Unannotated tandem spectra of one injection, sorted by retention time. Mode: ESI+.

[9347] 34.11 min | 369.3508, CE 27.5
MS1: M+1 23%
81.0256 48 / 82.1116 47 / 91.9501 95 / 302.8548 61 / 336.7050 61 / 369.3515 100

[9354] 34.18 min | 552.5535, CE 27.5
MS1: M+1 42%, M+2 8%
91.9511 2 / 492.4973 100 / 492.5695 3 / 552.5532 2

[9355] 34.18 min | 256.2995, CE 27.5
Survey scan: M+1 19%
131.1519 1 / 256.3006 100

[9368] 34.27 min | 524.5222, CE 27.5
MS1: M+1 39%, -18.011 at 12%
91.9502 4 / 283.7100 2 / 464.4659 100

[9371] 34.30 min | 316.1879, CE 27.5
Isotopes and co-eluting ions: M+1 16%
51.0817 3 / 91.9526 4 / 219.0136 4 / 244.1458 3 / 260.1269 4 / 273.8226 4 / 302.1919 4 / 316.1894 100

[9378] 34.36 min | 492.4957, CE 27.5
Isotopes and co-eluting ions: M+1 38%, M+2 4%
76.0423 6 / 91.9479 8 / 91.9536 12 / 153.8773 6 / 165.1428 6 / 238.1994 6 / 391.8290 7 / 429.8081 7 / 492.4979 100

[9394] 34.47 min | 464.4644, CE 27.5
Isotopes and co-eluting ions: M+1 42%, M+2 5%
70.0687 3 / 91.9486 5 / 91.9537 7 / 147.9271 5 / 229.2475 4 / 239.8003 4 / 464.4661 100

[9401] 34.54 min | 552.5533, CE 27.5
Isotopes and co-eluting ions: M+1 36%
91.9520 4 / 492.4976 100 / 552.5595 2

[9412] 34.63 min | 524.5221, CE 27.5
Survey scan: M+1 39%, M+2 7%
91.9491 4 / 91.9546 3 / 464.4661 100

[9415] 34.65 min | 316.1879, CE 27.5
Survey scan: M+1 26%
53.0741 3 / 91.9531 5 / 105.9308 3 / 209.7643 3 / 211.8841 3 / 260.1283 4 / 316.1891 100

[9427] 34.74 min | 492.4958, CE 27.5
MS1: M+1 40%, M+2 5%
85.0879 5 / 91.9490 9 / 91.9546 10 / 117.0827 5 / 492.4973 100

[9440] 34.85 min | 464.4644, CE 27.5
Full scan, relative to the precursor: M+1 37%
51.6068 5 / 52.5506 3 / 58.7554 3 / 91.9532 5 / 98.7797 4 / 170.7849 4 / 172.4058 4 / 321.4758 3 / 464.4659 100

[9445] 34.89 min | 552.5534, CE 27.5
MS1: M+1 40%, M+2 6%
91.9515 4 / 492.4974 100

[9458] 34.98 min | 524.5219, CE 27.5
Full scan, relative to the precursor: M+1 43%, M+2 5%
91.9512 3 / 405.8387 2 / 464.4660 100 / 524.5206 2

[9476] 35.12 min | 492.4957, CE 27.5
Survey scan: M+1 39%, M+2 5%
59.0656 4 / 91.9489 7 / 91.9534 6 / 222.0051 5 / 492.4973 100

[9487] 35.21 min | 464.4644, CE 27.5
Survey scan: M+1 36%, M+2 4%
91.9490 4 / 91.9538 7 / 346.1501 4 / 464.4662 100

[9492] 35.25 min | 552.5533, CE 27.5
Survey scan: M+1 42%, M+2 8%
91.9499 3 / 492.4974 100

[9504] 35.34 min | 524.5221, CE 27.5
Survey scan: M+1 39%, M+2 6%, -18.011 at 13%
91.9516 4 / 464.4662 100 / 524.5217 2

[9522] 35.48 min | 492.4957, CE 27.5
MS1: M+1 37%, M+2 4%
69.0142 4 / 91.9515 14 / 102.1360 5 / 105.9591 4 / 161.1649 5 / 196.1589 5 / 492.4985 100

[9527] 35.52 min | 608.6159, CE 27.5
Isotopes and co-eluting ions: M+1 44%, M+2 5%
50.9028 3 / 60.9505 4 / 91.9524 11 / 368.1235 3 / 548.5602 100

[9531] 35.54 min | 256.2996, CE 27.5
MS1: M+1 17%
60.0812 1 / 256.3006 100

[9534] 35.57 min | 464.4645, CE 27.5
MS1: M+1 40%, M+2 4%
61.9986 3 / 91.9487 4 / 91.9537 6 / 120.1168 4 / 330.0241 4 / 464.4657 100

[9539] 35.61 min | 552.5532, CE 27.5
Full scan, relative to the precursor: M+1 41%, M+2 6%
91.9494 4 / 492.4977 100

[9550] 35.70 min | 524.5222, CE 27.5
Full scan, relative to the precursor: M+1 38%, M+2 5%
91.9500 3 / 405.8398 3 / 464.4660 100

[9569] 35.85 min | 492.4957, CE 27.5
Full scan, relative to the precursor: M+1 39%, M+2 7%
64.9316 4 / 83.0053 4 / 91.9522 14 / 181.1578 5 / 300.0654 5 / 384.8873 5 / 492.4973 100

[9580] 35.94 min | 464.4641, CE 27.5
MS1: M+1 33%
91.9504 10 / 124.8510 3 / 270.0117 4 / 406.2927 4 / 464.4652 100

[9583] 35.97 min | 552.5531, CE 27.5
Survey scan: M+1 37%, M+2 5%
91.9525 4 / 492.4974 100

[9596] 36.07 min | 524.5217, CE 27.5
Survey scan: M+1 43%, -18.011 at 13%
91.9491 3 / 405.8388 2 / 464.4661 100

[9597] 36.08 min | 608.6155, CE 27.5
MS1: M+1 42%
60.9506 5 / 78.8691 3 / 91.9510 10 / 266.9667 3 / 298.0154 3 / 329.6841 3 / 367.8830 3 / 479.0159 3 / 548.5603 100 / 548.6459 5

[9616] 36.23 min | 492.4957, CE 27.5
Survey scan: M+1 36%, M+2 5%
91.9493 11 / 146.1664 5 / 160.9942 5 / 165.1489 4 / 283.9214 5 / 295.9224 5 / 315.9721 5 / 381.2283 4 / 463.7480 5 / 492.4969 100

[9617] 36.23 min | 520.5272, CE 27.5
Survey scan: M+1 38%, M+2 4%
60.0552 10 / 81.9789 12 / 91.9502 22 / 173.1964 12 / 455.1654 16 / 520.5308 100

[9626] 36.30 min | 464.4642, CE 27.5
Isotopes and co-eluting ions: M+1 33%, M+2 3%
51.6069 4 / 52.7794 3 / 59.4662 3 / 75.9327 4 / 84.1364 3 / 91.9518 8 / 97.7145 3 / 119.3655 4 / 256.5872 4 / 464.4656 100

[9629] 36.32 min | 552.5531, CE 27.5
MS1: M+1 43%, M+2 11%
91.9519 5 / 187.8688 2 / 492.4977 100

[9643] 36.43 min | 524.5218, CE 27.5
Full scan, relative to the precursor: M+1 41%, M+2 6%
91.9519 4 / 464.4661 100 / 524.5219 2

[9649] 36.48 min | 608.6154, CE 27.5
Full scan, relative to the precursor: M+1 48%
54.0249 3 / 60.9506 4 / 91.9496 9 / 119.9487 3 / 369.2231 4 / 467.2129 4 / 548.5605 100 / 608.6088 4

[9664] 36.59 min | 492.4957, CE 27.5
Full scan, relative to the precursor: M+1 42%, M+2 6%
84.9356 5 / 91.9506 14 / 189.1710 5 / 197.1534 5 / 492.4979 100

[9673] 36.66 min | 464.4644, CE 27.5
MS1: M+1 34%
90.0139 3 / 91.9492 8 / 91.9546 7 / 92.8950 3 / 176.8376 3 / 460.5454 4 / 464.4662 100

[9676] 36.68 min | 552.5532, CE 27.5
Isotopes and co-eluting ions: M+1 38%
91.9500 2 / 492.4974 100

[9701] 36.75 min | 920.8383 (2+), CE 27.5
158.9641 12 / 226.9522 100 / 240.9673 72 / 362.9277 43 / 376.9443 46 / 430.9130 28 / 444.9313 32 / 1472.5580 8 / 1680.3234 8 / 1837.5883 9

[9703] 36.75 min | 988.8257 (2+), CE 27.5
158.9645 16 / 226.9520 100 / 240.9675 56 / 294.9405 8 / 362.9258 41 / 376.9424 51 / 430.9171 34 / 444.9331 47 / 655.7809 9 / 1727.2761 11

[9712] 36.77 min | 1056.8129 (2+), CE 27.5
158.9640 19 / 226.9516 100 / 240.9676 79 / 362.9279 72 / 376.9437 58 / 430.9151 64 / 444.9312 63 / 512.9162 25 / 1165.7627 18 / 1471.2610 21

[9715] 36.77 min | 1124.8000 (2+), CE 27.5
226.9520 100 / 240.9679 67 / 362.9272 75 / 376.9432 88 / 430.9152 93 / 444.9307 99 / 447.7644 29 / 512.9234 31 / 769.1646 34 / 1199.1260 32

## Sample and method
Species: Mus musculus
MS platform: Thermo Q Exactive Orbitrap
Study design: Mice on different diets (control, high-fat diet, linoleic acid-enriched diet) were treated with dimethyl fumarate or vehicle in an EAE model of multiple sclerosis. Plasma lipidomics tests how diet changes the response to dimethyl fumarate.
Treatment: vehicle
Medium: control diet
Material: blood plasma
Run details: diet: ctrl; sample source: Plasma
Dataset: Diet modulates the protective effects of dimethyl fumarate mediated by the immunometabolic neutrophil receptor HCA2 - Lipidomics
Accession: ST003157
